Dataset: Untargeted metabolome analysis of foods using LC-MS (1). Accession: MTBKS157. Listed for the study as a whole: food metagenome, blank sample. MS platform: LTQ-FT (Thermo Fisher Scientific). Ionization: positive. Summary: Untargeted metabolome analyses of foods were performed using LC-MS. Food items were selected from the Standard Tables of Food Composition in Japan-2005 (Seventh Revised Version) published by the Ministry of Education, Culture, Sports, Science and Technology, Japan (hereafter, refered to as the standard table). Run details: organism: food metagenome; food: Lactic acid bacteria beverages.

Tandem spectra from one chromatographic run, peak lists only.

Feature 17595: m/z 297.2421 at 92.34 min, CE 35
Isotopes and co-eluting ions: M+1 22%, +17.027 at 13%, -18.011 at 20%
138.910  37
197.026  43
221.260  67
237.250  79
239.246  100
260.976  55
279.169  1000

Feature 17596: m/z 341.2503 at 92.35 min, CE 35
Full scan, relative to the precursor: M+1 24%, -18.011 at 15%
173.122  49
211.150  37
247.193  42
305.271  60
323.342  1000

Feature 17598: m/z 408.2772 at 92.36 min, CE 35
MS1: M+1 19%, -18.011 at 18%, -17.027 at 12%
166.876  56
183.013  134
185.093  61
191.102  71
201.160  158
209.146  72
223.088  64
245.122  93
286.789  298
305.345  64
341.385  82
342.998  103
354.822  67
359.156  158
362.341  70
380.439  59
390.307  1000
391.198  236

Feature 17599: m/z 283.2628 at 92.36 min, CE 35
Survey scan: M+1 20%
100.940  37
121.007  50
122.864  35
149.088  50
151.103  69
156.868  40
164.981  63
177.162  50
191.003  43
225.086  188
227.211  32
239.032  63
247.173  415
265.225  1000

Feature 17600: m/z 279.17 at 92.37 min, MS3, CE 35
84.533  107
95.029  92
97.166  93
110.995  81
130.979  78
133.102  91
135.209  127
151.147  174
168.956  193
183.107  412
201.198  82
203.168  300
221.206  1000
233.375  89
237.293  513
243.198  523
251.138  115
261.330  771

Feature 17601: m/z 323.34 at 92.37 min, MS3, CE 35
114.974  46
118.925  189
149.257  45
156.836  71
166.698  69
169.066  617
183.323  80
195.330  45
197.000  61
205.178  45
221.424  157
239.407  36
245.514  114
247.336  354
265.282  39
277.244  155
295.368  92
305.296  1000

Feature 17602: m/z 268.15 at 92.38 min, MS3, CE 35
212.151  1000
252.161  38

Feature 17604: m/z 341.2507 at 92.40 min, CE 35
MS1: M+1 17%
158.987  39
169.020  33
172.883  30
211.133  47
247.187  35
305.195  62
323.252  1000

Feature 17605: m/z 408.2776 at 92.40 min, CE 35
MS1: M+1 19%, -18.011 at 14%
120.925  116
175.214  55
191.167  89
201.075  92
214.987  72
247.276  122
257.284  58
261.263  92
286.955  213
321.307  70
341.302  149
343.269  141
359.189  398
372.043  101
373.073  95
380.190  49
390.478  1000
391.309  275

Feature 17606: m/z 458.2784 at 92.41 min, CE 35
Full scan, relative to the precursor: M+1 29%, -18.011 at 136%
175.228  255
251.171  141
277.139  110
288.964  176
295.259  293
316.361  118
322.827  251
367.675  152
404.720  318
409.150  346
410.055  237
419.439  297
421.404  156
427.146  357
430.476  166
439.450  1000
440.366  792
441.304  496

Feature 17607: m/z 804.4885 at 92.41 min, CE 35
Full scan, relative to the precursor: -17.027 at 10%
253.269  32
309.301  46
357.085  38
415.136  32
417.117  40
443.309  43
657.938  53
683.425  150
743.551  39
744.850  30
769.530  37
777.430  41
785.716  59
787.362  1000

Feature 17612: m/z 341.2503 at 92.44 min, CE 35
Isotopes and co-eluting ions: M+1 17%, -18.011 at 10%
157.025  31
158.988  34
173.086  105
183.109  46
197.057  43
247.184  70
253.127  32
285.227  39
295.340  84
305.353  138
323.291  1000

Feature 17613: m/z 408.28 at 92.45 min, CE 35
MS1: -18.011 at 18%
147.040  263
150.975  161
221.106  121
273.183  96
286.729  421
294.737  170
304.042  117
330.984  418
336.353  181
341.145  512
355.085  401
359.294  497
365.451  142
367.318  114
372.115  120
389.798  492
390.797  1000
400.281  785

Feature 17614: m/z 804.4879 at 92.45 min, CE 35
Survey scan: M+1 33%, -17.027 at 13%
309.217  59
329.254  65
357.652  56
359.240  45
373.219  113
507.504  65
567.368  40
633.035  50
655.268  117
672.984  68
678.217  35
683.399  155
702.449  64
743.531  50
769.361  57
787.419  1000

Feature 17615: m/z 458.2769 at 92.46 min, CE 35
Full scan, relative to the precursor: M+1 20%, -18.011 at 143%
136.855  85
197.202  131
296.215  218
364.359  140
367.012  154
373.134  103
386.780  1000
390.479  89
391.443  57
409.442  137
416.984  812
421.939  177
425.972  277
427.422  209
440.200  638
441.357  637
442.771  117

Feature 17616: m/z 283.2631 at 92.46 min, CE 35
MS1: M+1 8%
92.873  32
95.050  61
100.967  102
107.019  31
121.156  74
135.088  107
142.895  37
151.143  31
154.907  40
163.203  101
224.992  133
228.856  34
265.173  1000

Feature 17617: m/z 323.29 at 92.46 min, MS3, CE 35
124.868  51
161.127  33
169.047  367
181.053  65
183.090  114
184.988  50
245.297  107
247.390  303
265.209  180
267.364  102
269.267  84
281.279  159
287.261  89
295.258  129
305.216  1000

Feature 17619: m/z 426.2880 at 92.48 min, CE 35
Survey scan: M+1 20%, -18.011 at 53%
154.922  115
201.116  102
219.062  84
219.992  52
314.061  51
319.288  175
321.225  68
322.401  90
332.351  78
339.126  228
354.019  81
365.403  82
377.173  154
380.243  56
385.171  70
406.433  50
408.231  1000
409.453  85

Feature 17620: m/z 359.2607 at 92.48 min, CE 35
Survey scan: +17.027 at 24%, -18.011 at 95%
247.279  51
251.180  398
265.175  159
322.948  56
341.244  1000
342.397  52

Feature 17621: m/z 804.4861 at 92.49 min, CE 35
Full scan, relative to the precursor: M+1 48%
373.174  178
485.220  62
637.043  131
665.364  34
681.478  63
683.323  137
787.376  1000

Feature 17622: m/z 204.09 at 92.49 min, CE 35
95.914  101
97.024  32
113.986  416
125.933  497
126.983  51
137.984  258
143.909  1000
145.025  94
149.994  73
156.007  169
162.146  48
167.985  789
186.028  455

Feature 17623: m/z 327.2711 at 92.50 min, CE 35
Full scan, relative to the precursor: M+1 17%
143.044  31
228.181  36
250.259  64
279.245  170
292.080  43
297.110  254
310.225  1000
311.100  34

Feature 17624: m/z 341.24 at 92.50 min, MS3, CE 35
135.135  73
146.750  65
148.956  44
158.901  81
163.053  105
165.000  40
175.219  128
187.070  336
187.910  44
191.310  95
201.033  51
233.199  276
251.288  259
257.289  72
273.326  49
285.068  71
313.443  82
323.192  1000

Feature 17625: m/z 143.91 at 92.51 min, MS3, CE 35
126.037  1000

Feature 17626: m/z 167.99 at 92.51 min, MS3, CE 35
98.046  65
108.141  45
109.899  582
122.117  127
126.053  883
126.940  183
137.924  287
140.210  53
150.128  1000

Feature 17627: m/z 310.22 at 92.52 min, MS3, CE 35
114.870  101
115.971  56
128.978  130
141.082  115
142.937  61
154.994  133
155.923  258
171.410  63
173.998  65
207.733  73
227.298  145
242.021  73
247.275  118
254.167  104
263.121  97
268.195  164
282.200  1000
292.270  432

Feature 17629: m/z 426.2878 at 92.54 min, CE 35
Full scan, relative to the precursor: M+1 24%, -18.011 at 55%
147.051  78
165.144  74
210.107  34
261.834  160
281.230  45
295.264  43
307.987  77
309.232  66
312.222  45
319.111  74
326.129  57
331.120  42
336.260  208
357.404  39
363.377  82
390.963  277
407.985  1000
409.084  123

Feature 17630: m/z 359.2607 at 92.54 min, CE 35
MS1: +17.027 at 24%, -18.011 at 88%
167.084  30
247.293  114
265.271  116
341.385  1000

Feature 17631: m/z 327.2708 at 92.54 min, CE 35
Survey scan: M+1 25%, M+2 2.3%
228.133  40
279.174  127
282.262  42
297.095  172
310.265  1000
311.082  50

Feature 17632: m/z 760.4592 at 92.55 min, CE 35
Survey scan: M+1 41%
313.196  55
375.363  50
417.452  87
503.313  72
574.828  35
595.724  60
609.005  40
637.573  70
639.110  155
699.384  68
718.191  65
742.841  201
743.459  1000
